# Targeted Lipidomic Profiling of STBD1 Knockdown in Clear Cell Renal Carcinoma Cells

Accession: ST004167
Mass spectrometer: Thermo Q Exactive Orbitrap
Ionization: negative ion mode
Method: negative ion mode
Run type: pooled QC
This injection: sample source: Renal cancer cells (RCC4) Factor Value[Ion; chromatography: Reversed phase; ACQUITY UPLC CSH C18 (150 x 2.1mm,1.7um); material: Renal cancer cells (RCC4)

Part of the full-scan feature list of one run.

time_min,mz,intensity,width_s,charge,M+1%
9.48,1701.1339,7.6e4,6,-,-
9.48,285.2072,4.2e4,68,-,-
9.50,215.1285,1.1e5,40,-,-
9.50,779.7625,9.9e4,8,-,-
9.50,687.4972,6.2e4,18,-,-
9.50,1554.1251,5.3e4,8,-,-
9.50,1556.1254,4.3e4,11,-,-
9.53,204.3603,7.2e4,8,-,-
9.53,780.7201,6.4e4,10,-,-
9.55,830.6759,1.9e5,8,-,-
9.55,1658.1566,1.6e5,11,1,92
9.55,598.4795,1.4e5,6,-,-
9.55,696.4877,1.2e5,5,-,-
9.55,626.5355,9.9e4,6,-,-
9.55,1574.1386,9.1e4,10,1,111
9.55,671.3986,8.8e4,5,-,-
9.55,843.5367,8.8e4,5,-,-
9.55,922.5795,8.7e4,8,-,-
9.55,1009.5475,6.3e4,23,-,-
9.55,616.4317,6.1e4,8,-,-
9.55,229.1444,4.9e4,198,-,-
9.58,618.4291,6.3e4,8,-,-
9.58,1727.1470,6.1e4,8,-,-
9.58,341.2334,5.9e4,26,-,-
9.61,1534.1211,1.5e5,6,1,91
9.61,1684.1711,1.1e5,8,1,91
9.61,960.5502,9.5e4,15,-,-
9.61,857.8874,9.1e4,11,-,-
9.61,1509.1087,8.8e4,8,1,92
9.61,803.6200,8.4e4,8,-,-
9.61,847.5829,8.3e4,18,-,-
9.61,858.9418,5.8e4,6,-,-
9.61,672.4979,4.4e4,8,-,-
9.64,700.5282,1.9e5,10,1,35
9.64,884.5035,1.2e5,8,-,-
9.64,952.4960,4.0e4,8,-,-
9.66,776.5821,1.8e5,10,1,35
9.66,888.5462,1.1e5,23,-,-
9.66,956.5370,6.3e4,6,1,66
9.66,816.5683,5.4e4,10,-,-
9.66,948.5951,4.8e4,11,-,-
9.66,1024.5248,4.1e4,6,-,-
9.66,248.8094,2.2e4,8,-,-
9.69,1034.5538,1.2e5,13,1,76
9.69,800.5594,5.9e4,8,-,-
9.69,823.5660,5.8e4,13,-,-
9.69,801.5644,5.7e4,8,-,-
9.69,945.5714,5.6e4,11,-,-
9.69,1028.5372,5.5e4,13,-,-
9.69,1102.5393,5.0e4,10,-,-
9.69,1076.5261,4.5e4,8,-,-
9.69,1002.5231,3.6e4,6,-,-
9.69,253.4046,3.3e4,7,-,-
9.72,789.5848,1.4e5,8,1,33
9.72,726.5872,1.1e5,8,1,46
9.72,862.5977,9.7e4,8,1,45
9.72,864.6370,9.1e4,10,1,59
9.72,313.2388,6.6e4,231,-,-
9.72,802.5976,5.1e4,29,-,-
9.72,887.5686,4.5e4,10,-,-
9.72,316.9481,3.8e4,8,-,-
9.74,920.4862,1.3e5,7,1,50
9.74,754.5399,1.1e5,10,-,-
9.74,1476.1025,6.1e4,8,1,98
9.74,988.4734,5.2e4,7,-,-
9.74,203.0597,2.9e4,11,-,-
9.77,774.4843,1.3e5,6,1,40
9.77,1502.1178,1.1e5,13,1,122
9.77,1434.0537,9.2e4,6,-,-
9.77,1570.1063,6.3e4,15,1,87
9.77,846.4815,6.1e4,8,-,-
9.77,814.4989,3.6e4,11,-,-
9.77,914.4689,3.0e4,6,-,-
9.77,242.9435,2.7e4,10,-,-
9.80,777.5628,1.3e5,8,-,-
9.80,1532.8815,1.1e5,6,1,89
9.80,970.5024,1.0e5,8,-,-
9.80,1484.0643,9.5e4,7,1,85
9.80,1482.0518,8.4e4,8,-,-
9.80,849.5858,7.2e4,8,1,56
9.80,859.6172,3.9e4,10,-,-
9.80,311.2230,3.8e4,26,-,-
9.80,1468.0761,3.5e4,8,-,-
9.80,769.9973,3.5e4,10,-,-
9.80,863.5655,3.2e4,10,-,-
9.80,387.2390,2.8e4,29,-,-
9.80,315.2541,2.7e4,29,-,-
9.80,241.1808,2.5e4,40,-,-
9.80,211.0973,2.2e4,125,-,-
9.82,1460.0695,1.5e5,10,1,80
9.82,824.4984,6.7e4,8,-,-
9.82,825.5009,5.9e4,5,-,-
9.82,896.4997,5.9e4,8,-,-
9.82,853.6443,4.8e4,13,-,-
9.82,1494.0888,3.5e4,7,-,-
9.82,207.0661,1.6e4,13,-,-
9.85,1532.0697,1.5e5,7,1,75
9.85,842.4659,1.2e5,11,1,51
9.85,719.6483,9.3e4,7,-,-
9.85,1536.1009,7.8e4,6,-,-
9.85,826.5014,6.7e4,11,-,-
9.85,851.5158,6.7e4,8,-,-
9.85,1558.0844,5.0e4,6,-,-
9.85,1552.1323,5.0e4,7,1,149
9.85,238.8915,4.5e4,36,-,-
9.85,281.2491,4.1e4,15,-,-
9.85,862.4967,3.6e4,13,-,-
9.85,667.7800,3.2e4,6,-,-
9.88,872.4974,1.6e5,11,1,47
9.88,712.5289,1.5e5,21,-,-
9.88,1528.1329,1.5e5,10,1,65
9.88,827.5189,1.4e5,10,1,56
9.88,741.5393,1.3e5,6,-,-
9.88,840.5147,6.5e4,11,1,50
9.88,1596.1175,4.9e4,21,1,126
9.88,1001.4538,4.7e4,12,-,-
9.88,887.4656,2.8e4,15,-,-
9.90,940.4844,9.6e4,13,1,52
9.90,1576.0538,7.3e4,8,1,88
9.90,247.1186,5.0e4,36,-,-
9.90,213.1129,4.3e4,27,-,-
9.90,229.1078,2.3e4,10,-,-
9.93,868.4857,9.3e4,13,1,46
9.93,727.5488,7.4e4,13,-,-
9.93,936.4736,5.8e4,12,-,-
9.93,1082.4764,4.9e4,8,-,-
9.93,1008.4722,4.5e4,13,-,-
9.93,924.5064,4.1e4,13,-,-
9.93,907.6264,3.8e4,15,-,-
9.93,1076.4583,2.9e4,6,-,-
9.93,491.3596,2.5e4,60,-,-
9.93,864.5737,2.2e4,11,-,-
9.96,1014.4884,1.1e5,16,1,58
9.96,1303.7871,8.8e4,6,1,71
9.96,688.5281,7.2e4,11,-,-
9.96,628.5528,5.4e4,7,1,42
9.96,1034.5534,4.9e4,10,1,49
9.96,283.1916,4.8e4,44,-,-
9.96,215.1650,3.2e4,28,-,-
9.96,862.5362,2.9e4,10,-,-
9.96,446.9065,2.5e4,24,-,-
9.96,1009.5424,2.4e4,15,-,-
9.96,253.1809,2.4e4,11,-,-
9.99,829.7638,1.8e5,8,1,72
9.99,819.7336,1.4e5,8,1,50
9.99,683.4432,1.4e5,7,-,-
9.99,943.7410,1.1e5,8,1,89
9.99,830.5558,1.0e5,10,1,45
9.99,673.4145,1.0e5,7,-,-
9.99,803.5626,9.0e4,13,-,-
9.99,452.9233,4.3e4,24,-,-
9.99,626.5370,4.2e4,7,-,-
9.99,898.5403,3.8e4,13,1,61
9.99,894.4910,3.6e4,20,-,-
9.99,1532.8810,3.5e4,6,-,-
9.99,772.5501,2.8e4,15,-,-
9.99,1076.5217,2.6e4,10,-,-
9.99,702.5450,2.2e4,8,-,-
9.99,966.5258,2.0e4,10,-,-
10.01,738.5450,1.5e5,13,1,43
10.01,846.7533,9.2e4,8,1,50
10.01,974.4894,2.9e4,10,-,-
10.01,932.6010,2.9e4,15,-,-
10.01,962.4823,2.8e4,15,-,-
10.01,306.9378,2.6e4,24,-,-
10.01,714.5435,2.1e4,34,-,-
10.04,978.5068,1.6e5,8,1,65
10.04,1046.4942,8.2e4,7,1,61
10.04,924.5548,7.7e4,15,1,42
10.04,1518.0894,7.3e4,6,-,-
10.04,972.4881,6.5e4,8,-,-
10.04,900.4913,6.5e4,8,1,70
10.04,859.5224,5.6e4,6,-,-
10.04,829.5793,4.6e4,23,-,-
10.04,255.2330,3.8e4,36,-,-
10.04,1114.4839,2.7e4,8,-,-
10.04,201.9404,2.2e4,42,-,-
10.04,233.1545,2.0e4,26,-,-
10.04,309.1712,1.8e4,15,-,-
10.04,217.8653,1.7e4,15,-,-
10.04,285.9087,1.5e4,19,-,-
10.07,882.6235,2.0e5,16,1,57
10.07,856.5691,1.8e5,11,1,55
10.07,832.5050,1.5e5,8,1,45
10.07,924.5958,1.4e5,13,1,49
10.07,992.5837,5.7e4,15,1,56
10.07,800.5601,5.6e4,8,-,-
10.07,810.6567,5.1e4,8,1,58
10.07,243.1964,2.5e4,36,-,-
10.07,202.9392,2.3e4,32,-,-
10.07,870.5499,2.0e4,10,-,-
10.09,954.5668,1.5e5,11,1,49
10.09,838.5968,1.5e5,12,1,43
10.09,792.5190,9.7e4,6,1,48
10.09,808.5632,6.3e4,13,1,67
10.09,844.7231,5.9e4,8,1,42
10.09,882.5838,4.7e4,13,1,60
10.09,227.1285,3.7e4,36,-,-
10.09,934.6158,3.5e4,15,-,-
10.09,654.5683,3.5e4,8,-,-
